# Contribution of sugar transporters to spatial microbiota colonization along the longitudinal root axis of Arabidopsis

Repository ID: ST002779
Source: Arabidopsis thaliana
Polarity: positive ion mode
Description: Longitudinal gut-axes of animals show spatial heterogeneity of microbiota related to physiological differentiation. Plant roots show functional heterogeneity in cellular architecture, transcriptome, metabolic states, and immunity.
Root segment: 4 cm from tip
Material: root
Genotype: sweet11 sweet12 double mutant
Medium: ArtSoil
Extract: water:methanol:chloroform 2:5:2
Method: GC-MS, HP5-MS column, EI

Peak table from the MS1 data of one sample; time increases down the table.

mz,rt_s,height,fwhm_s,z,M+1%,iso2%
503.2,908,7.2e3,2,-,-,-
431.1,908,2.5e3,2,1,38,14
266.9,908,2.4e3,2,1,23,21
461.0,908,1.6e3,2,-,-,-
417.0,908,1.3e3,1,1,33,-
221.1,908,1.1e4,2,1,22,-
355.1,908,8.4e3,2,1,36,28
429.1,908,8.2e3,2,1,40,-
341.0,908,6.6e3,2,1,37,22
415.0,908,3.5e3,2,1,43,-
505.1,908,2.8e3,2,1,34,18
295.1,908,2.6e3,2,1,31,25
265.0,908,1.5e3,2,1,25,-
400.9,908,1.5e3,2,-,-,-
324.9,908,1.5e3,2,1,37,-
504.1,908,3.9e3,2,-,-,-
326.9,908,1.9e3,2,-,-,-
475.0,908,1.3e3,2,-,-,-
208.0,908,1.9e3,3,-,-,-
243.0,910,1.5e3,2,-,-,-
362.1,910,1.9e3,2,-,-,-
189.0,910,2.3e3,2,-,-,-
271.0,910,1.4e3,2,-,-,-
361.1,910,4.4e3,2,-,-,-
204.1,910,3.3e3,3,-,-,-
129.0,910,2.7e3,3,-,-,-
319.1,910,1.4e3,3,-,-,-
169.0,910,1.4e3,2,-,-,-
246.0,917,1.5e3,2,-,-,-
333.1,919,2.8e3,2,1,35,-
292.1,919,2.3e3,2,-,-,-
319.1,919,2.9e3,3,1,36,28
157.0,920,2.2e3,2,-,-,-
143.0,920,2.2e3,2,-,-,-
332.1,920,2.0e3,2,-,-,-
89.0,920,1.7e3,3,-,-,-
189.0,920,6.6e3,2,-,-,-
129.0,920,6.2e3,2,-,-,-
117.0,920,5.2e3,3,-,-,-
361.2,920,5.1e3,2,1,39,17
305.1,920,3.1e3,2,-,-,-
243.1,920,2.6e3,2,-,-,-
221.0,920,2.3e3,3,-,-,-
169.0,920,2.1e3,2,-,-,-
271.1,920,1.9e3,2,1,24,22
244.1,920,1.8e3,2,-,-,-
190.0,920,1.7e3,2,-,-,-
231.0,920,2.4e3,2,-,-,-
291.0,920,1.9e3,2,-,-,-
435.2,920,1.9e3,2,1,28,21
203.1,920,1.9e3,2,-,-,-
113.0,920,1.6e3,4,-,-,-
116.0,920,1.4e3,3,-,-,-
170.0,920,1.4e3,2,-,-,-
291.1,923,2.8e3,2,-,-,-
247.1,923,1.5e3,2,-,-,-
293.2,926,8.7e3,2,1,30,10
237.1,926,1.5e3,2,-,-,-
210.9,928,4.5e3,2,1,15,-
243.0,928,2.6e3,2,-,-,-
201.1,928,2.1e3,5,-,-,-
340.0,928,1.8e3,1,-,-,-
230.1,931,2.1e3,2,-,-,-
116.0,931,5.6e3,2,-,-,-
161.1,931,3.0e3,2,1,20,-
118.0,931,2.3e3,3,-,-,-
117.0,932,1.2e4,3,-,-,-
156.0,932,1.4e3,2,-,-,-
361.2,932,4.6e3,2,1,39,21
128.0,932,1.4e3,3,-,-,-
286.2,932,4.3e3,2,1,26,11
102.0,932,1.6e3,4,-,-,-
278.1,933,1.7e3,2,-,-,-
129.0,933,5.2e3,2,-,-,-
220.0,933,1.4e3,2,-,-,-
103.0,933,1.0e4,3,1,14,-
189.0,933,6.1e3,2,-,-,-
204.1,933,5.1e3,2,-,-,-
359.1,933,4.7e3,2,1,32,-
191.0,933,4.5e3,3,1,21,-
157.0,933,3.8e3,2,-,-,-
435.2,933,3.5e3,2,1,36,20
331.1,933,3.1e3,2,-,-,-
335.1,933,2.2e3,2,1,31,-
291.1,933,2.0e3,2,-,-,-
245.1,933,1.8e3,2,-,-,-
307.1,933,5.9e3,2,1,25,14
277.1,933,5.3e3,2,-,-,-
334.1,933,4.7e3,2,-,-,-
433.2,933,4.2e3,2,1,42,-
229.1,933,3.1e3,2,-,-,-
143.0,933,2.8e3,2,-,-,-
190.0,933,1.9e3,3,-,-,-
345.1,933,1.7e3,2,-,-,-
423.1,933,1.2e3,2,1,36,-
297.1,934,1.6e3,3,-,-,-
281.0,935,2.9e3,3,-,-,-
295.0,935,2.7e3,2,-,-,-
221.0,935,5.7e3,3,1,26,20
369.0,935,1.3e3,2,-,-,-
140.0,936,2.3e3,2,-,-,-
246.1,936,1.6e3,2,-,-,-
182.1,938,2.6e3,2,-,-,-
72.1,938,1.1e4,2,-,-,-
71.1,938,1.1e4,2,-,-,-
105.0,938,9.9e3,2,-,-,-
111.1,938,9.9e3,2,-,-,-
84.1,938,9.5e3,2,-,-,-
61.0,938,8.9e3,2,1,9,9
99.0,938,8.7e3,2,-,-,-
227.1,938,7.9e3,2,1,18,-
299.2,938,7.5e3,2,1,28,11
173.1,938,6.0e3,2,-,-,-
121.1,938,4.5e3,2,1,13,-
101.0,938,4.5e3,2,-,-,-
107.0,938,4.1e3,2,-,-,-
123.1,938,3.5e3,1,-,-,-
125.1,938,3.4e3,2,-,-,-
82.1,938,3.3e3,2,-,-,-
91.1,938,3.1e3,2,-,-,-
86.0,938,3.0e3,2,-,-,-
154.1,938,2.9e3,2,-,-,-
113.0,938,2.6e3,3,-,-,-
139.1,938,2.3e3,2,-,-,-
155.0,938,2.3e3,2,-,-,-
110.0,938,2.2e3,2,-,-,-
153.1,938,2.1e3,2,-,-,-
168.0,938,1.9e3,2,-,-,-
169.0,938,1.6e3,2,-,-,-
142.0,938,1.6e3,4,-,-,-
167.1,938,1.5e3,2,-,-,-
137.0,938,1.5e3,2,-,-,-
238.1,938,1.3e3,1,-,-,-
108.0,938,1.3e3,2,-,-,-
229.1,938,1.2e4,2,-,-,-
67.0,938,1.1e4,2,-,-,-
257.2,938,1.1e4,2,1,27,-
89.0,938,7.8e3,2,-,-,-
109.1,938,7.7e3,2,-,-,-
85.1,938,7.7e3,2,-,-,-
70.1,938,7.2e3,2,-,-,-
215.1,938,6.3e3,2,-,-,-
188.1,938,6.1e3,2,-,-,-
112.0,938,5.7e3,2,-,-,-
199.1,938,5.6e3,2,1,20,-
135.0,938,5.2e3,2,-,-,-
213.1,938,4.9e3,2,-,-,-
93.0,938,4.9e3,2,-,-,-
115.0,938,4.9e3,2,-,-,-
283.2,938,4.8e3,1,1,29,-
174.0,938,4.7e3,2,-,-,-
157.0,938,4.5e3,2,-,-,-
241.1,938,4.4e3,2,-,-,-
96.1,938,4.1e3,2,-,-,-
195.1,938,4.1e3,2,-,-,-
327.3,938,4.0e3,1,-,-,-
230.1,938,3.7e3,2,-,-,-
87.0,938,3.2e3,2,-,-,-
144.1,938,3.1e3,2,-,-,-
68.1,938,3.1e3,2,-,-,-
255.1,938,3.0e3,2,-,-,-
311.2,938,2.5e3,2,-,-,-
209.1,938,2.4e3,2,-,-,-
216.1,938,2.3e3,3,-,-,-
88.0,938,2.0e3,2,-,-,-
361.1,938,1.7e3,2,-,-,-
141.0,938,1.7e3,2,-,-,-
90.0,938,1.7e3,2,-,-,-
196.1,938,1.5e3,2,-,-,-
214.0,938,1.4e3,2,-,-,-
242.1,938,1.3e3,2,-,-,-
94.0,938,1.3e3,2,-,-,-
189.0,938,2.3e3,2,-,-,-
163.0,938,1.7e3,2,-,-,-
231.1,938,1.4e3,2,-,-,-
181.0,938,1.2e3,2,-,-,-
282.1,942,1.6e3,2,-,-,-
333.1,942,4.0e3,2,1,33,20
292.1,942,3.0e3,2,-,-,-
205.0,942,2.9e3,4,-,-,-
319.1,942,2.8e3,4,-,-,-
305.1,943,3.6e3,2,1,33,-
201.1,943,2.0e3,2,-,-,-
220.0,944,1.7e3,2,-,-,-
234.0,944,3.9e3,2,1,20,-
206.0,944,2.2e3,2,-,-,-
204.1,944,7.3e3,2,-,-,-
264.0,944,2.1e3,2,-,-,-
143.9,947,1.5e3,2,-,-,-
143.0,947,1.8e3,2,-,-,-
200.0,952,1.4e3,2,-,-,-
128.0,952,1.8e3,4,-,-,-
289.1,952,1.8e3,2,-,-,-
221.0,953,2.7e3,2,-,-,-
155.0,953,1.9e3,2,-,-,-
156.0,953,3.5e3,2,-,-,-
354.1,953,2.5e3,1,-,-,-
333.1,955,2.4e3,2,-,-,-
101.0,956,3.6e3,3,-,-,-
116.0,956,2.7e3,3,-,-,-
